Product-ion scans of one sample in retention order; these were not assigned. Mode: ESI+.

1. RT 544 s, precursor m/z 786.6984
88.113 10
184.073 100
603.523 6
645.483 6
699.506 4
727.524 5
743.468 3
786.699 76

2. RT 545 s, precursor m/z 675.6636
360.352 20
640.628 100
658.641 2
675.664 12

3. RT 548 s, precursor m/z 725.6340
59.062 17
269.215 2
287.239 1
335.122 9
361.270 6
362.272 6
364.249 2
364.268 3
365.265 1
413.263 5
413.280 4
442.229 1
478.345 1
542.478 1
542.505 5
584.510 1
584.546 2
605.541 1
605.568 2
627.508 6
665.454 5
665.654 3
666.483 11
690.460 1
708.536 2
725.634 100

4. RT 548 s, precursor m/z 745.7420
88.077 3
88.113 35
184.072 8
185.070 2
272.923 1
575.496 1
604.533 2
625.545 1
630.547 2
647.511 1
685.441 2
710.534 1
727.799 1
745.739 100

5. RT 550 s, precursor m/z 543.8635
367.194 100
368.199 3
537.397 18
543.864 46

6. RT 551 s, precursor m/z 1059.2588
184.072 8
550.315 3
885.668 3
887.670 7
887.709 4
1000.758 4
1010.658 7
1011.657 5
1012.653 3
1045.763 3
1046.718 8
1046.759 27
1047.761 40
1048.131 2
1048.776 100
1049.782 41
1050.796 5
1051.789 12
1052.797 2
1059.245 26

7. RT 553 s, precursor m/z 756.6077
100.113 1
146.982 1
337.241 19
355.251 1
397.293 2
416.309 1
551.502 2
573.485 5
636.532 1
696.585 29
697.476 8
756.598 100

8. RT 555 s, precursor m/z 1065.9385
149.023 12
167.034 4
261.149 3
279.159 6
360.352 4
391.285 100
408.314 4
640.628 85
658.638 4
675.665 32
1065.945 48

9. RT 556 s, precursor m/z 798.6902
113.135 5
149.023 22
167.033 5
261.151 4
279.160 11
313.273 7
391.285 100
408.312 5
525.433 8
615.525 3
657.587 3
680.628 5
739.449 3
739.479 3
747.517 5
755.493 3
763.667 8
781.661 7
781.691 2
798.680 10

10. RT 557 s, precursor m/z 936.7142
184.079 2
189.167 2
201.160 1
311.246 1
385.273 1
550.350 1
591.439 16
593.436 1
628.489 1
680.628 1
695.507 12
834.611 1
835.602 8
878.569 3
878.601 1
919.685 2
919.734 2
936.706 100

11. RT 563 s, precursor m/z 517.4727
123.117 4
331.209 1
356.289 1
360.204 1
397.280 1
434.238 1
444.387 3
457.181 1
457.229 1
480.929 5
482.391 1
515.323 1
515.827 2
517.472 100

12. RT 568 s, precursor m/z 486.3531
88.114 51
102.131 5
426.220 5
469.341 6
486.354 100

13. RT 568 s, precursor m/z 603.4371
88.115 1
89.118 1
95.088 1
121.101 1
135.115 1
149.135 1
154.058 1
163.149 1
167.070 1
169.088 1
175.144 2
181.088 1
197.080 21
203.177 1
205.096 1
212.120 1
215.175 1
229.192 1
235.103 1
237.111 1
263.129 1
285.264 1
297.267 1
325.289 1
351.306 1
363.303 1
365.329 1
369.240 1
407.365 4
455.319 1
545.331 1
571.416 2
575.414 1
585.405 1
585.431 4
603.439 100

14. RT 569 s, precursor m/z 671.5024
88.114 1
107.091 1
119.085 1
133.092 1
137.129 1
147.119 1
163.145 1
182.058 1
187.150 1
189.162 1
197.080 18
201.163 1
229.196 1
235.125 1
237.116 1
281.146 2
297.266 1
407.372 1
441.289 1
461.397 1
509.369 1
549.381 1
567.212 1
573.487 2
573.499 1
575.408 1
589.441 3
598.554 6
636.646 2
639.443 2
639.473 2
639.493 1
653.465 1
653.485 1
653.498 3
671.504 100

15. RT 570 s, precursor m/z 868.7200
74.097 24
184.072 5
208.004 6
439.337 5
465.358 4
467.368 4
483.363 4
518.319 5
521.452 7
523.466 7
549.486 7
551.525 9
627.534 12
683.596 6
705.664 8
724.491 9
727.538 4
735.501 4
757.295 5
761.505 6
781.548 6
783.570 72
783.626 16
785.593 6
791.551 12
803.504 6
803.556 5
806.556 5
808.478 14
808.587 5
809.600 4
810.597 100
824.570 8
835.584 5
851.709 4
865.967 10

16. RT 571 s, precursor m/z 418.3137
88.113 100
89.115 3
95.085 2
100.111 2
102.123 2
102.127 2
102.139 2
137.098 5
149.137 3
163.116 3
255.902 2
256.972 3
297.917 2
336.132 8
341.155 4
358.042 3
365.265 2
383.292 19
383.316 3
401.230 7
401.254 7
401.336 30
418.309 14

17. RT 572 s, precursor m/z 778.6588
193.016 4
209.011 2
221.048 18
237.042 5
387.287 3
461.289 6
473.329 27
489.322 3
491.337 6
637.548 5
713.574 3
725.613 11
731.585 4
743.620 100
760.649 3
761.628 15
778.654 87

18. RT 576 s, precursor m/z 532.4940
55.021 2
89.006 2
115.021 2
123.118 5
143.016 18
161.027 2
277.216 1
329.215 21
347.225 1
403.236 2
495.952 1
515.357 5
515.411 55
532.496 100

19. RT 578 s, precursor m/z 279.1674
54.988 3
88.114 8
98.976 100
121.028 4
149.023 62
158.996 38
159.033 71
201.046 26
205.086 5
219.019 3
219.055 19
219.090 17

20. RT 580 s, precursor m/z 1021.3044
59.062 3
184.072 23
1021.302 100

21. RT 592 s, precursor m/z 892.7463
184.074 2
311.236 1
323.098 3
339.287 1
547.472 12
549.491 1
571.469 1
575.377 4
575.507 1
577.519 1
593.466 1
619.473 1
619.530 1
621.493 1
623.503 2
627.544 1
649.519 2
651.535 1
751.523 1
760.578 1
761.583 2
782.570 1
791.627 1
799.632 1
810.598 6
815.641 1
827.660 12
830.496 1
832.515 1
832.547 1
834.599 10
845.667 2
857.707 13
875.716 7
892.734 100

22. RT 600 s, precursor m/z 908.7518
184.075 2
197.081 1
283.259 1
311.300 1
325.281 1
385.277 1
531.018 1
540.310 1
563.506 1
649.573 2
723.529 17
723.593 1
726.867 1
806.574 2
807.578 4
813.349 1
823.648 1
823.674 1
826.672 1
848.505 1
848.563 1
863.692 2
873.771 1
890.833 1
891.742 1
891.815 1
891.835 1
901.708 2
905.652 1
905.866 1
908.749 100

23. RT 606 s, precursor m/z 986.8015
184.070 3
370.351 2
547.002 2
678.468 7
825.715 2
901.722 85
926.609 5
928.762 4
951.750 5
969.031 4
986.795 100

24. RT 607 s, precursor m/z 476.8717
86.099 4
88.113 31
89.059 4
133.083 5
201.112 20
253.142 22
263.019 13
312.857 25
364.165 18
398.865 19
416.888 10
416.906 10
416.976 29
441.318 39
458.867 20
459.293 100

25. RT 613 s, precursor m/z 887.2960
552.508 1
580.849 1
581.836 19
582.839 33
583.838 2
589.541 1
599.512 1
613.892 8
614.893 19
624.508 1
887.293 100

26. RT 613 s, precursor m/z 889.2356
478.324 1
499.288 1
575.493 1
582.824 1
582.849 1
583.830 2
583.846 1
584.837 2
584.881 1
585.847 1
600.798 1
602.533 1
607.535 1
608.531 1
613.894 1
615.912 4
616.896 2
788.607 2
871.920 1
889.238 100

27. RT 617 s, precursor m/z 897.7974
239.236 3
293.229 3
294.229 2
311.238 5
312.239 3
313.272 5
314.276 2
551.503 64
552.506 100
623.503 19
624.504 51
880.743 21

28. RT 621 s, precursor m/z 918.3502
612.886 16
613.890 77
614.897 16
915.412 2
918.350 100

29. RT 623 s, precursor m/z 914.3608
608.860 11
609.866 94
610.873 100
611.879 81
612.885 50
613.891 23
614.896 3
911.406 3

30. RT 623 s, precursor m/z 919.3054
612.886 14
613.890 84
614.894 100
615.902 20
916.415 5

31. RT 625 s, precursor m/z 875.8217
263.236 2
313.275 2
551.502 5
552.504 9
573.483 3
574.492 5
575.503 45
576.507 90
577.520 42
578.522 75
601.519 49
602.523 100
603.537 5
604.535 14
788.620 6
840.752 4
858.757 21
872.985 4

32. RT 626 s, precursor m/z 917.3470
610.929 2
611.880 20
612.885 79
613.891 61
614.897 13
914.411 3
917.344 100

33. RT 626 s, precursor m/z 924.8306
293.228 3
311.238 5
313.274 3
341.307 3
577.518 5
579.536 100
603.537 3
605.550 2
614.894 2
623.505 24
625.519 2
651.535 20
907.776 16

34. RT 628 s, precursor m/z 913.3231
607.853 2
608.859 23
609.866 28
610.873 23
611.878 16
612.884 10
613.889 4
910.391 1
913.319 100

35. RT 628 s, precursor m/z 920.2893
612.881 2
613.892 35
614.895 88
615.898 100
616.901 5

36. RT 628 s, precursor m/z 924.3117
579.534 10
614.893 1
623.505 2
635.869 1
651.539 2
907.775 2
924.312 100

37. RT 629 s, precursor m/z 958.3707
59.064 3
605.556 1
955.339 1
958.368 100

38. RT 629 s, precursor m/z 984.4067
88.114 11
291.227 1
431.093 1
984.405 100

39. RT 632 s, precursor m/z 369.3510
88.113 6
89.119 4
102.132 4
109.095 3
109.102 3
115.081 3
119.085 2
121.096 3
123.115 3
132.141 3
133.100 7
135.119 5
147.115 8
149.139 4
153.096 3
161.136 7
173.135 3
189.162 4
215.188 4
219.217 3
225.119 2
233.223 2
243.208 2
247.241 2
249.048 6
265.069 3
267.142 4
268.131 3
268.195 3
308.191 3
309.175 3
313.296 3
327.068 4
334.246 5
352.288 4
369.348 100

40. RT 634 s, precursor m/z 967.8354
59.064 2
882.759 100
907.773 4
909.784 3
967.841 61

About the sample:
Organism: Mus musculus
Study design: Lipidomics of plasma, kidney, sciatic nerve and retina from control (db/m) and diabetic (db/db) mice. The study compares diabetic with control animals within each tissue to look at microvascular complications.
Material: retina
Health: control
Genotype: db/m
Enos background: +/+
Title: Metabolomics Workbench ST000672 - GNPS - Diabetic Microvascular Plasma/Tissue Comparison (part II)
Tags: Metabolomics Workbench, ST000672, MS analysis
